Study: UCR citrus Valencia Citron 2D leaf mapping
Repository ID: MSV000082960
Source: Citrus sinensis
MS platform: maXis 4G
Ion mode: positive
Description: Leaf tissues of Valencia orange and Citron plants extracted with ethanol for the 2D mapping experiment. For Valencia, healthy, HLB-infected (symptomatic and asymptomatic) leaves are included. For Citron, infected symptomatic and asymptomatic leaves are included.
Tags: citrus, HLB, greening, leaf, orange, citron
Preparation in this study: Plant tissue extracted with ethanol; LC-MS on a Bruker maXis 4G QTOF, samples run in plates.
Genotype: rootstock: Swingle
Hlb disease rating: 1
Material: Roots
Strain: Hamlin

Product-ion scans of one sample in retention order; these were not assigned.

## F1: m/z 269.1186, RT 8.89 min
mz	262.937	260.106	258.110	257.070	249.107	246.104	237.096	229.085	228.093	219.089	219.031	216.094	211.929	208.069	207.071	200.054	198.088	197.098	195.058	188.909	186.061	184.047	177.072	175.040	173.042	161.082	152.071	81.073
abundance	123	274	119	91	198	234	460	83	1000	83	91	123	111	155	214	111	143	123	103	87	127	119	123	131	99	119	139	139

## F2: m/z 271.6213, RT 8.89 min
mz	262.093	260.943	260.114	258.111	251.138	251.057	249.105	237.100	237.054	228.091	224.058	222.071	218.105	216.072	215.094	214.092	212.073	206.200	204.053	203.063	201.023	200.072	197.090	191.053	176.063	171.047	136.927	123.078
abundance	250	176	691	410	202	160	809	968	202	1000	170	176	202	324	160	160	452	186	165	213	181	149	223	160	176	176	160	149

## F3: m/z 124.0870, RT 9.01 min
mz	124.088	83.059
abundance	1000	91

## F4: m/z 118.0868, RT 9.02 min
mz	118.089	94.034
abundance	1000	148

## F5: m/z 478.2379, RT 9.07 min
mz	478.236	422.178	408.164	356.128	355.118	354.109	319.131	316.207	269.081	260.148	253.087	252.163	252.142	252.073	251.164	251.072	250.161	245.122	236.139	235.135	234.129	221.116	220.113	214.057	213.055	194.093	182.096	181.097
abundance	627	98	36	54	48	35	34	63	59	57	31	59	31	35	183	180	1000	34	40	120	167	91	106	51	58	43	46	30

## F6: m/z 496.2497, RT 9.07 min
mz	496.250	474.699	473.981	459.864	406.945	392.821	391.156	314.145	313.142	267.099	265.083	259.105	258.088	257.081	253.183	252.176	251.163	245.075	229.051	219.037	215.072	215.040	203.072	201.053	196.115	184.110	169.119	121.034
abundance	1000	102	114	102	93	99	145	235	645	222	173	179	114	839	151	682	367	105	114	102	127	302	130	130	164	157	105	133

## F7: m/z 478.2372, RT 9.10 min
mz	478.240	422.169	393.795	386.844	372.259	371.098	348.148	339.295	318.933	299.061	298.083	285.022	275.080	269.088	265.056	251.161	251.069	250.158	242.191	235.133	234.956	229.088	223.064	223.019	219.180	177.075	167.070	88.081
abundance	601	159	142	163	146	202	146	142	189	438	155	159	206	472	137	133	1000	824	142	343	142	206	558	142	133	142	193	137

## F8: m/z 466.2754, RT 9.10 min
mz	466.271	464.319	447.287	357.064	340.290	339.295	301.057	300.070	299.066	298.083	297.075	251.163	250.160	235.135	234.127	229.089	227.044	226.057	226.042	225.055	224.061	223.066	220.112	208.106	194.101	183.041	98.982	81.069
abundance	143	52	32	34	47	133	33	69	135	50	28	237	1000	126	128	31	59	49	58	53	76	72	68	26	63	72	32	26

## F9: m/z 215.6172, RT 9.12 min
mz	209.956	204.111	203.091	196.048	195.097	194.061	193.060	192.972	189.100	188.115	185.097	184.058	170.181	170.045	168.102	166.844	162.085	161.040	160.997	152.031	146.034	135.083	133.920	131.082	131.004	120.971	93.068	93.047
abundance	128	208	257	93	341	102	1000	181	137	89	111	217	142	487	124	106	199	345	128	106	142	89	124	106	102	115	243	133

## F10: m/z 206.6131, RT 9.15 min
mz	204.110	197.090	196.109	196.092	195.246	195.104	186.100	185.016	181.106	173.109	172.100	164.106	163.051	150.041	143.005	142.085	128.985	125.987	124.995	121.107	119.091	119.014	110.976	105.069	95.084	93.071	81.069	80.058
abundance	1000	95	68	40	54	508	161	40	100	42	42	96	69	41	70	52	38	41	40	84	43	50	66	61	61	54	42	37

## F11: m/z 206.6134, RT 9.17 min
mz	204.205	204.110	197.101	195.108	194.138	190.110	186.102	185.023	182.052	181.103	178.098	177.092	173.120	172.104	169.096	165.006	163.997	163.107	157.100	155.098	152.037	143.995	128.988	122.020	115.049	109.100	107.083	93.070
abundance	57	1000	40	340	38	40	85	36	40	91	46	39	42	69	39	36	36	39	44	43	56	44	64	35	40	43	51	39

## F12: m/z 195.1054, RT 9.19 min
mz	193.059	191.055	189.053	184.081	184.059	182.052	181.063	179.047	177.120	170.956	170.044	167.019	161.167	161.035	156.958	154.966	153.021	152.991	152.029	146.989	143.027	142.048	137.133	135.048	133.043	130.998	128.986	124.037
abundance	614	119	129	143	148	148	100	743	162	238	1000	195	157	662	143	105	109	95	114	114	114	124	152	148	262	100	109	148

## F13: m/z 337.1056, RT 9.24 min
mz	337.107	335.172	333.167	333.089	329.195	327.273	315.143	312.193	311.190	307.886	304.056	303.060	302.299	290.897	274.892	259.099	243.109	237.221	232.067	229.088	222.068	202.987	175.145	172.050	171.035	167.039	163.159	158.073
abundance	1000	73	69	106	420	66	66	100	178	106	85	82	76	79	63	60	79	82	91	103	73	66	63	79	66	94	91	66

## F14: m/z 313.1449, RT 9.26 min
mz	313.148	300.089	299.711	297.114	289.098	282.113	274.982	272.102	272.002	271.094	267.079	259.103	258.082	257.083	246.092	245.056	240.077	237.200	219.073	215.108	215.031	211.084	203.049	184.058	155.085	135.044	123.061	123.009
abundance	1000	46	51	49	72	59	46	47	44	181	46	60	51	600	75	62	47	49	85	64	144	54	49	49	57	57	42	54

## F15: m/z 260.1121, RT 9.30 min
mz	257.083	243.072	231.109	231.069	230.055	229.050	227.070	226.067	217.089	217.049	216.079	215.070	213.057	212.079	209.183	205.811	205.048	203.251	203.067	203.037	202.069	201.056	198.061	189.057	188.088	161.059	139.986	136.036
abundance	135	138	135	155	185	1000	432	101	183	275	112	211	194	466	101	110	258	112	143	149	115	140	104	503	104	135	132	96

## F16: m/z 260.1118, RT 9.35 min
mz	250.105	245.078	244.077	243.065	242.052	241.082	230.055	229.048	227.071	226.065	219.063	218.052	217.935	217.087	217.047	215.068	213.057	212.055	205.049	203.065	203.034	202.026	201.053	194.057	191.043	189.060	177.051	171.081
abundance	98	111	307	241	96	118	339	1000	463	176	96	91	113	375	186	151	385	108	583	256	183	209	194	113	103	254	153	133

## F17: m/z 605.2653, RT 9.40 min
mz	605.265	588.255	587.249	572.252	391.139	391.000	390.127	381.200	350.102	349.134	345.235	341.112	340.117	339.106	338.103	333.064	324.086	311.110	310.107	310.071	284.305	250.161	234.131	232.105	219.096	218.095	208.121	183.103
abundance	1000	120	375	38	53	35	38	39	38	62	113	43	80	168	694	38	39	75	214	58	36	127	111	44	45	47	40	83

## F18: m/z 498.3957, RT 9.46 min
mz	498.395	496.215	495.304	485.675	480.159	476.239	473.143	468.136	444.726	395.193	345.695	337.291	316.282	314.341	307.243	302.861	278.092	273.222	267.210	237.170	230.211	227.178	204.071	187.148	184.116	147.119	126.094	123.120
abundance	1000	55	52	48	66	76	45	84	53	48	53	99	53	45	47	52	55	81	63	45	47	79	44	63	47	99	50	84

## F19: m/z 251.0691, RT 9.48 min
mz	241.939	238.160	236.140	235.142	234.132	227.132	218.124	209.120	206.098	206.029	200.951	200.135	196.111	195.106	194.942	193.021	191.937	191.075	185.930	184.097	181.088	180.089	179.081	169.085	168.084	167.075	152.955	146.995
abundance	687	521	791	521	958	583	541	625	417	417	541	541	791	833	500	750	604	541	437	458	1000	875	437	417	562	833	687	625

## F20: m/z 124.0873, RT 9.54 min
mz	124.087	84.961
abundance	1000	104

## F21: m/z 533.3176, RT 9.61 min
mz	533.318	530.266	459.243	446.268	445.262	286.065	252.170	251.163	250.159	236.138	235.136	234.128	233.125	221.116	220.115	208.111	207.096	205.087	195.105	194.097	181.085	178.080	168.089	167.080
abundance	36	20	11	17	25	10	17	200	1000	25	146	117	11	14	79	10	11	14	15	23	11	10	16	11

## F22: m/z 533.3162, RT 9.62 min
mz	533.318	445.268	252.167	251.163	250.160	236.139	235.135	234.129	221.119	220.113	205.089	195.106	181.087
abundance	39	40	14	179	1000	12	111	91	18	58	11	11	16

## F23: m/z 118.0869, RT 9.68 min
mz	118.086	94.944
abundance	1000	39

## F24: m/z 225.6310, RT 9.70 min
mz	223.128	219.079	214.124	214.091	214.045	213.053	207.145	205.119	197.056	196.171	196.112	193.901	192.125	187.106	184.985	175.106	165.106	163.145	157.067	156.985	155.106	148.102	147.005	142.962	137.965	137.138	123.039	117.981
abundance	80	52	1000	75	44	72	45	797	45	70	124	58	56	56	44	58	47	49	38	52	59	44	45	45	51	38	59	119

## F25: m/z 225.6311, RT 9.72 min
mz	223.097	214.123	214.079	213.047	205.118	196.112	191.120	187.105	187.039	182.044	181.962	179.026	179.004	178.003	173.129	165.007	164.078	161.972	155.035	147.043	141.096	139.985	137.172	110.977	97.096	95.083	83.059	81.071
abundance	51	575	45	45	1000	159	40	49	38	84	44	59	44	51	42	38	56	45	38	42	42	40	84	37	45	84	45	78

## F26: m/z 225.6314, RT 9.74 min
mz	218.182	216.826	215.124	214.123	213.057	207.203	205.117	205.080	196.242	196.114	191.120	187.110	185.061	182.112	178.106	175.023	174.119	173.894	165.008	161.131	161.111	160.113	145.105	124.944	123.046	95.089	94.073	79.054
abundance	75	63	94	886	71	112	1000	83	63	491	61	208	110	177	90	65	134	63	59	59	73	61	79	59	77	134	57	98

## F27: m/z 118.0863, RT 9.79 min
mz	118.087	94.943
abundance	1000	37

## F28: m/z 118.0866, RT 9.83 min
mz	118.089	104.064	103.951
abundance	1000	57	45

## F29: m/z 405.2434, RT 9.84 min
mz	405.244	403.189	325.181	323.167	311.162	297.141	295.132	283.132	281.118	270.120	269.120	267.102	257.116	256.107	255.103	244.107	243.104	229.088	215.183	215.075	203.074	189.055	163.148	149.130	131.051	121.100	119.090	95.088
abundance	299	1000	39	30	30	35	35	38	68	56	154	28	45	82	334	31	62	55	30	35	75	264	146	35	29	28	28	38

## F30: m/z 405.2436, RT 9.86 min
mz	405.241	403.189	323.167	295.130	283.137	281.121	272.052	271.143	270.123	269.120	257.110	256.106	255.103	243.100	239.069	229.089	215.076	203.071	199.039	190.060	189.054	164.153	163.149	135.117	131.049	119.085	107.084	95.084
abundance	311	1000	48	66	62	62	50	58	71	193	83	110	490	46	43	95	56	84	71	68	480	45	195	43	165	53	70	45

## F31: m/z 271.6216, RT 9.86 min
mz	269.101	260.113	258.106	258.022	256.254	251.102	249.107	248.823	247.979	242.912	237.097	230.099	228.095	213.070	210.183	209.052	207.126	201.048	200.060	199.114	199.069	192.064	189.237	184.230	161.069	137.131	125.986	117.066
abundance	517	584	348	281	247	281	596	270	247	427	1000	371	270	360	247	326	405	236	270	382	405	315	427	360	438	236	281	270

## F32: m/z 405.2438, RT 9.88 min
mz	405.248	403.189	403.124	395.207	385.191	382.134	379.220	371.114	365.183	356.843	336.864	293.127	284.984	282.151	281.119	274.071	270.914	269.120	267.107	267.084	255.101	243.096	229.197	229.086	202.010	190.050	189.051	131.052
abundance	350	1000	56	65	62	62	56	56	60	51	67	53	53	56	156	60	51	129	62	65	223	62	54	91	54	64	161	134

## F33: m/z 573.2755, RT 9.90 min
mz	570.012	556.220	480.984	396.451	346.253	345.276	345.236	343.216	339.209	325.119	324.128	316.200	309.095	308.086	295.084	289.084	251.166	250.160	243.176	241.087	236.139	235.136	234.128	220.114	217.088	209.961	178.064	125.055
abundance	29	28	40	27	55	27	57	28	26	28	69	78	31	43	31	30	135	1000	48	28	36	133	128	38	28	30	28	29

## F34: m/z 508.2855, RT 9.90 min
mz	508.282	449.096	417.312	408.255	405.873	392.212	383.934	379.119	327.123	314.158	313.143	307.135	306.951	281.076	272.078	251.161	251.067	250.159	250.119	235.139	234.125	229.090	221.124	220.114	181.091	161.060	135.081	105.031
abundance	758	102	102	125	146	178	120	85	87	114	120	85	87	545	99	128	99	1000	149	160	187	90	105	166	128	99	93	149

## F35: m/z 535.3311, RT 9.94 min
mz	535.334	533.314	477.336	447.280	392.224	391.221	254.180	253.180	252.176	250.160	235.137	208.110	197.115	196.112	184.112	183.100	182.097	181.089	168.081	153.056	143.082
abundance	42	12	21	44	20	15	17	168	1000	37	14	12	28	188	29	19	34	94	51	11	11

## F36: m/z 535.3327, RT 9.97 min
mz	535.332	479.275	477.332	447.278	253.179	252.176	250.163	237.154	222.131	197.116	196.112	184.112	182.096	181.089	180.080	169.088	168.080
abundance	63	10	12	37	189	1000	12	16	11	21	171	44	27	97	24	18	33

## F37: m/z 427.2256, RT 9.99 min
mz	427.224	425.294	421.983	419.134	393.652	381.197	366.943	353.106	349.227	340.987	322.915	321.182	314.150	313.142	313.114	310.103	285.052	284.053	274.079	274.028	257.171	249.110	229.099	207.001	200.068	190.064	171.048	81.070
abundance	1000	79	70	67	73	249	67	67	103	124	67	91	70	148	73	76	73	82	76	82	67	67	100	91	79	76	82	73

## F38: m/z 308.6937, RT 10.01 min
mz	307.185	306.689	299.876	298.902	297.186	296.072	294.684	291.092	286.939	285.690	284.101	274.169	266.048	261.927	257.061	247.150	238.918	230.087	198.114	194.162	187.074	185.060	183.085	158.106	149.012	147.042	119.089	115.072
abundance	146	131	161	181	1000	186	402	126	191	141	201	241	141	166	131	161	307	241	161	141	126	146	131	126	126	146	176	141

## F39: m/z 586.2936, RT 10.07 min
mz	586.292	584.308	583.271	569.519	562.200	527.271	517.238	502.217	476.236	444.150	403.189	401.768	389.083	380.890	353.188	340.118	339.163	335.129	334.117	328.136	317.114	314.181	303.019	259.093	212.105	178.053	145.100	117.874
abundance	1000	18	13	13	13	16	15	12	22	16	42	13	14	14	12	13	21	42	110	12	15	12	18	17	16	14	12	15

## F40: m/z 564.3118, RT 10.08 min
mz	564.310	541.287	523.262	494.242	462.166	455.251	454.243	451.480	424.204	420.194	412.195	331.218	328.359	327.158	314.147	313.203	313.146	288.138	287.136	259.105	257.082	245.085	236.110	217.048	210.109	210.091	208.112	196.080
abundance	1000	128	87	122	51	56	174	50	50	50	59	131	50	59	280	58	913	70	140	78	226	55	114	50	51	62	69	51

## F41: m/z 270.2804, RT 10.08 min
mz	270.282	251.194	240.727	239.052	238.131	234.034	229.099	226.139	224.989	220.036	204.928	201.045	85.102	80.952
abundance	1000	47	47	35	41	56	85	61	64	53	53	58	64	61

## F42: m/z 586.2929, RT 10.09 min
mz	586.299	584.359	583.272	582.876	529.190	516.655	487.838	427.029	381.211	373.237	349.017	345.245	345.114	336.172	325.136	324.011	298.104	293.075	284.898	267.048	260.087	259.094	234.133	227.071	226.063	222.906	159.115	95.085
abundance	1000	85	92	142	113	92	99	89	142	156	82	124	89	152	209	99	106	85	92	99	124	181	131	124	113	96	82	145

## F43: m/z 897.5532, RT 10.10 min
mz	842.245	712.407	647.385	558.276	537.319	519.265	518.262	518.196	517.258	515.242	514.245	498.920	467.547	452.819	433.190	421.423	419.242	415.185	405.290	404.287	403.282	403.181	282.847	257.075	250.161	174.111	171.185	159.116
abundance	14	13	15	14	16	34	237	15	639	20	53	15	15	14	15	13	23	21	37	322	1000	23	14	14	43	14	13	14

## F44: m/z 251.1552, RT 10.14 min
mz	241.109	237.148	235.141	233.080	231.178	229.141	228.140	228.099	220.898	219.137	219.054	214.125	205.119	178.113	178.082	169.109	168.081	167.025	166.983	165.010	163.931	163.798	153.017	146.995	131.000	128.985	124.117	112.975
abundance	32	23	28	23	25	21	1000	39	21	234	23	40	107	27	23	72	27	20	35	29	21	25	21	74	29	58	22	24

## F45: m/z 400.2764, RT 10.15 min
mz	400.280	398.336	391.206	380.011	376.910	370.130	359.039	351.734	349.859	336.265	335.265	317.246	289.257	282.150	231.086	228.144	227.167	215.168	186.142	185.087	183.097	175.147	165.162	127.041	123.115	111.116	105.068	81.073
abundance	1000	54	81	51	53	56	59	58	59	131	435	253	61	58	81	93	54	73	51	49	59	131	49	129	51	54	66	65

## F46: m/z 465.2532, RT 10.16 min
mz	465.253	446.222	439.271	438.802	422.682	419.244	391.222	391.106	385.763	380.967	377.079	341.308	321.206	310.897	266.155	235.151	230.093	227.097	202.080	189.060	183.047	176.031	175.146	167.023	149.009	131.002	112.993	82.949
abundance	1000	115	108	108	131	666	231	123	146	142	115	289	135	135	115	138	112	127	108	142	161	135	142	173	223	242	200	119

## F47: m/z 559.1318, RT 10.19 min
mz	559.132	557.291	557.247	556.324	534.574	427.373	400.217	374.096	373.103	372.112	360.033	358.067	357.074	353.864	317.210	301.059	300.060	285.013	282.054	268.999	227.041	226.038	225.059	224.068	223.065	201.223	134.058	131.051
abundance	1000	10	16	11	10	10	11	25	37	20	10	10	18	11	11	22	21	20	11	12	11	12	44	28	17	9	9	9

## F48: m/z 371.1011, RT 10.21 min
mz	371.099	357.062	356.075	355.069	349.793	348.374	343.728	341.076	315.102	303.022	302.983	301.057	300.063	299.061	287.016	286.908	286.005	285.011	283.029	269.926	268.971	266.999	260.067	185.066	167.053	149.052	147.046	91.057
abundance	537	120	216	1000	87	70	85	90	99	146	76	76	169	160	155	87	207	338	82	102	143	85	76	73	347	87	67	67

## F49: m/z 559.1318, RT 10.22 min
mz	559.132	557.434	556.234	542.075	412.368	375.108	374.125	374.083	373.099	372.105	371.103	357.070	356.093	355.095	355.065	338.091	301.057	299.066	289.002	285.013	239.074	227.069	227.041	226.039	225.061	224.061	223.063	151.040
abundance	1000	9	7	6	6	9	7	7	43	11	24	12	6	7	10	10	8	17	7	10	7	6	12	7	17	8	12	6

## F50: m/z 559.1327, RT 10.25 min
mz	559.129	556.237	556.200	538.380	527.276	510.603	502.121	497.188	493.022	485.582	484.164	459.164	454.915	442.229	441.329	411.338	409.182	408.776	406.058	373.090	346.279	340.982	338.988	316.208	301.068	238.907	224.067	188.104
abundance	1000	45	55	44	40	42	42	86	55	42	66	52	61	63	52	40	40	45	44	56	65	48	45	66	89	42	69	52

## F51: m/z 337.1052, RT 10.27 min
mz	337.105	335.322	332.227	331.218	319.808	319.269	317.249	312.861	307.110	305.022	298.913	296.997	296.283	290.864	289.861	289.075	281.058	276.911	269.085	260.900	245.084	237.076	232.048	228.930	213.883	175.045	109.086	85.096
abundance	1000	225	102	90	111	98	107	90	90	102	139	70	82	102	119	135	107	111	74	139	94	78	94	70	82	143	148	94
